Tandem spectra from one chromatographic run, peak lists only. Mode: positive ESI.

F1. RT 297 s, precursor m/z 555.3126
strong (>30%): 555.3098
medium (5-30%): 109.1035 167.1431 209.1112 224.1316 261.1473 295.1683 296.0722 384.1971 553.2922

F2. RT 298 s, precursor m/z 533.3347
strong (>30%): 217.1290 227.1297 231.1201 327.2155 355.2132 356.2074 373.2217 387.2320 515.3226 531.2941

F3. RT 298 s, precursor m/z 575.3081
strong (>30%): 171.0971 227.1268 365.1901 383.2052 387.1972 401.2224 521.2794 557.3007 558.3002 575.3126

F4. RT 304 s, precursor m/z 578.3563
strong (>30%): 171.1005 213.1078 227.1281 355.2150 363.2074 369.2301 373.2271 387.2395 543.3171 544.3297

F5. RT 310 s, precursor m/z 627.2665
strong (>30%): 231.0567 245.0679 453.1818 611.3226 627.2722
medium (5-30%): 227.0621 315.1204 609.3354 625.2993 625.3696

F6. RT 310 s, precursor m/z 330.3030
strong (>30%): 277.2556 294.2734 312.2889 330.3005
medium (5-30%): 96.9983 211.1043 236.2329 264.1359 276.2758 295.2872

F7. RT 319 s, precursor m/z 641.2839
strong (>30%): 227.1254 453.1823 639.3434 641.2909
medium (5-30%): 163.1106 213.1176 242.1635 305.2477 623.3295 639.2928

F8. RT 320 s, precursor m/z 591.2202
strong (>30%): 137.0600 171.0977 175.0794 203.1052 247.0602 327.1603 385.2226 397.2231
medium (5-30%): 160.0518 591.2249

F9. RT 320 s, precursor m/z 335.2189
strong (>30%): 335.2164
medium (5-30%): 173.0538 219.0865 229.1221 252.1294 253.2152 299.1938 319.1930 330.7895
weak (<5%): 291.7145

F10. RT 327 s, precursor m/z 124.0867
strong (>30%): 124.0865
medium (5-30%): 95.0814

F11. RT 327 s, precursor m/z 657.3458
strong (>30%): 227.1268 228.1288 397.2162 415.2310 469.2466
medium (5-30%): 171.1024 399.2246 621.3366 639.3544 640.3417

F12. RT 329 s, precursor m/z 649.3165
strong (>30%): 649.3109
medium (5-30%): 191.1118 193.1144 209.1182 227.1247 249.1172 293.1370 383.1822 647.3566 647.3943

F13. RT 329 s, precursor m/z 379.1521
strong (>30%): 267.1573 379.1511
medium (5-30%): 98.9826 124.0441 169.1166 189.1196 336.1841 344.2388 361.1933 377.2324

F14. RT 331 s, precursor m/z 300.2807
strong (>30%): 282.2785
medium (5-30%): 252.2698 253.2787 264.2709 283.2847
weak (<5%): 93.0701 123.1153 149.1356 157.1224 201.0478

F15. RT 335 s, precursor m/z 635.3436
strong (>30%): 635.3423
medium (5-30%): 194.9804 249.1027 250.1126 287.2359 289.1132 349.1545 409.2200 447.2273 633.3465

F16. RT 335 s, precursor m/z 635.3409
strong (>30%): 635.3347
medium (5-30%): 152.1173 177.0415 195.0907 249.1085 309.1681 319.1514 617.3683 633.3097 633.3544

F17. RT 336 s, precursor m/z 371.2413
strong (>30%): 127.1080 161.1296 165.0566 189.1137 211.2070 241.1559 247.0815 331.1526
medium (5-30%): 341.1189 369.2545

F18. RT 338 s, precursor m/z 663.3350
strong (>30%): 663.3367
medium (5-30%): 211.0975 249.1079 437.2077 475.2343
weak (<5%): 227.1350 250.1126 287.0087 317.1382 645.4086

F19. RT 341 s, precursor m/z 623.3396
strong (>30%): 623.3401
medium (5-30%): 245.9368 269.9465 305.1508 325.1401 435.2334 540.0103 605.2910 621.3292 621.3613

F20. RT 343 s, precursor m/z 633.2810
strong (>30%): 633.2803
medium (5-30%): 163.1194 247.0781 305.1675 319.2303 320.1355 321.1416 447.2286 477.3031 631.3711

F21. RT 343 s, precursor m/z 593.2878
strong (>30%): 239.0669 241.0989 281.1529 575.2705 576.2849 591.3248 593.2931
medium (5-30%): 223.0730 267.1070 329.1180

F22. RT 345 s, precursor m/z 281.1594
strong (>30%): 107.0504 117.0719 129.0665 133.0595 211.0749 213.0984 221.0939 263.1554
medium (5-30%): 143.0888 147.0838

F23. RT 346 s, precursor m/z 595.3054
strong (>30%): 559.2834
medium (5-30%): 187.1106 261.1247 277.1169 279.1394 395.2069 560.2855 577.2857 578.2930 593.3286

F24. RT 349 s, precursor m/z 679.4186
strong (>30%): 679.4176
medium (5-30%): 249.1153 491.3149 542.3414 676.3812 677.3582 677.4003
weak (<5%): 189.1172 231.1423 677.4437

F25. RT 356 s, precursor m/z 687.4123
strong (>30%): 187.1085 203.1037 207.1369 249.1177 255.1376 293.1780 481.2881 653.3791 685.4103 687.4065

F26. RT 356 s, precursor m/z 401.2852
strong (>30%): 401.2870
medium (5-30%): 123.0890 161.0581 256.2336 296.3029 297.2927 359.1594 381.3083 399.2165
weak (<5%): 95.0848

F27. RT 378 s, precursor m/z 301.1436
strong (>30%): 301.1392
medium (5-30%): 111.1213 276.2578 281.1645 283.1881
weak (<5%): 191.1057 274.8105 299.1335

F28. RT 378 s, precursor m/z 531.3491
strong (>30%): 343.2521 371.2414 513.3481 531.3516
medium (5-30%): 189.1128 227.1192 245.1372 370.2365 387.2360 514.3411

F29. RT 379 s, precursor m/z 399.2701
strong (>30%): 399.2748
medium (5-30%): 101.0706 183.1687 241.1417 301.0900 309.2789 330.3200 363.2477 367.1660 397.2703

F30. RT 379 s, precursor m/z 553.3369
strong (>30%): 553.3340
medium (5-30%): 211.0968 228.1972 263.0740 365.2296 389.2429 409.2206 535.3258 551.3444 551.3823

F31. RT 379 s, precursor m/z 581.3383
strong (>30%): 581.3328
medium (5-30%): 171.1013 211.0968 371.2393 393.2165 394.2266 437.2041 579.3115
weak (<5%): 96.0553 189.1072

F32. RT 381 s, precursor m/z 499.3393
strong (>30%): 201.1712 481.3412 499.3365
medium (5-30%): 133.0992 137.0985 147.1207 233.1530 407.2584 439.3242 453.3370

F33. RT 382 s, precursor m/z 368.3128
strong (>30%): 106.0855 368.3102
medium (5-30%): 88.0737 119.0880 141.0947 256.1562 336.2601 351.1860 351.2121 351.3111

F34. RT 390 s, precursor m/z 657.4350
strong (>30%): 171.1051 189.1194 213.1674 265.1582 433.3035 453.3337 469.3203 621.4180 639.4183 657.4312

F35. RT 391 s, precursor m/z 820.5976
strong (>30%): 820.6021
medium (5-30%): 133.0882 175.1186 205.1394 257.2426 283.1593 301.1541 311.1817 803.5897 818.4879

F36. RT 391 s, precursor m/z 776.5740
strong (>30%): 776.5731
medium (5-30%): 89.0581 113.1351 131.0722 133.0852 177.1162 295.2295 301.2729 773.4429 774.4753

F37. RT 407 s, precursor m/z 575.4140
strong (>30%): 413.3745 575.4118
medium (5-30%): 109.0616 191.0871 203.0615 293.2035 321.2381 363.2542 414.3790 573.3665

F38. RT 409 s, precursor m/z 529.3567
strong (>30%): 526.4290 529.3558
medium (5-30%): 189.1613 217.1550 369.2695 440.3239 451.3197 469.3283 511.3390 527.4269

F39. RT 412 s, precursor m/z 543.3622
strong (>30%): 137.0916 161.1306 175.1469 183.1118 199.1456 219.1679 227.1303 229.1676 371.2539 543.3687

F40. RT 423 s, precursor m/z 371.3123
strong (>30%): 97.0652 353.3081
medium (5-30%): 151.1493 163.1500 177.1733 194.0695 239.2368 329.2131 351.2824 369.3074

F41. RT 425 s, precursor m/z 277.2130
strong (>30%): 277.2106
medium (5-30%): 123.0823 166.0824 182.0116

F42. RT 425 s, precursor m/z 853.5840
strong (>30%): 853.5844
medium (5-30%): 465.3471 849.6483 850.6291
weak (<5%): 227.1331 284.2681 465.3165 835.5470 850.0551 851.5230

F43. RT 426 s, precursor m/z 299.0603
strong (>30%): 267.0091 281.0498 299.0612
medium (5-30%): 227.1573 228.0924 239.2320 268.9960 283.0297 284.0415 287.0248

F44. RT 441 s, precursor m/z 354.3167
strong (>30%): 331.3011 332.3058 354.3161
medium (5-30%): 113.0255 115.0415 123.1165 147.0831 293.2730 313.1754 313.2924

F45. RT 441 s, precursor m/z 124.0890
strong (>30%): 124.0867
medium (5-30%): 106.0746

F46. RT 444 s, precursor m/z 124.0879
strong (>30%): 124.0880
weak (<5%): 115.9617

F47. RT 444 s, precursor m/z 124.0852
strong (>30%): 124.0859
medium (5-30%): 124.0370
weak (<5%): 124.1775

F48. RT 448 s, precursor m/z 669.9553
strong (>30%): 133.0863 177.1127 377.2159 669.9575
medium (5-30%): 117.0903 221.1406 225.2531 311.2940 333.1846 667.4643

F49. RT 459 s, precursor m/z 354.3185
strong (>30%): 313.2924 331.3051 354.3207
medium (5-30%): 99.0628 103.0573 122.0703 223.2009 239.2417 332.3066 349.2894

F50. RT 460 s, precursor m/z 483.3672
strong (>30%): 483.3640
medium (5-30%): 101.0584 135.0790 171.1155 185.1039 187.0947 248.1413 425.4053 467.3802 481.3556

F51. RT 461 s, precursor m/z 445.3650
strong (>30%): 141.0513 163.1086 164.0606 183.1406 243.2076 252.1976 255.1808 274.1908 427.3538 443.3347

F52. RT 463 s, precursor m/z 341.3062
strong (>30%): 341.3016
medium (5-30%): 97.1011 123.1171 161.1246 179.0637 184.1157 243.1384 266.2617 284.2973 325.3067

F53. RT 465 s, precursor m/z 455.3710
strong (>30%): 455.3742
medium (5-30%): 95.0852 97.1057 121.0996 150.1014 165.1602 327.0652 368.3425 453.2241 453.3610

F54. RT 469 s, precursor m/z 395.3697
strong (>30%): 160.1160 197.1343 255.2033 395.3663
medium (5-30%): 95.0905 135.1192 157.1083 161.1276 187.1489 190.1708

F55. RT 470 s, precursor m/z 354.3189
strong (>30%): 331.3017 354.3178
medium (5-30%): 117.0744 129.0735 313.2917 314.2929 332.3076 333.3095 349.3119 350.3037

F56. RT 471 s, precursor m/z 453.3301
strong (>30%): 453.3309
medium (5-30%): 111.0833 161.1373 203.1875 233.2252 247.1636 279.2331 423.3374 436.3195 437.3607

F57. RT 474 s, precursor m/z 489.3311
strong (>30%): 265.0823 489.3372
medium (5-30%): 99.1127 185.1105 229.1936 327.2869 377.2055 378.2134 469.3796 469.4161

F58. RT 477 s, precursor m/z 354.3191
strong (>30%): 331.3022 354.3165
medium (5-30%): 95.0141 113.0270 113.0796 117.0724 135.0821 229.1951 313.2915 332.2994

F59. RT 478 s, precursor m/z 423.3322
strong (>30%): 423.3314
medium (5-30%): 115.0762 161.1287 189.1310 323.2291 363.1768 393.1035 395.3001 421.3040 421.3525

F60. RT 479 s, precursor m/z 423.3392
strong (>30%): 423.3430
medium (5-30%): 95.0513 109.0613 177.1624 197.1194 217.1561 294.0442 323.2741 325.2465 331.2997

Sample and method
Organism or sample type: Homo sapiens
Mass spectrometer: maXis
Preparation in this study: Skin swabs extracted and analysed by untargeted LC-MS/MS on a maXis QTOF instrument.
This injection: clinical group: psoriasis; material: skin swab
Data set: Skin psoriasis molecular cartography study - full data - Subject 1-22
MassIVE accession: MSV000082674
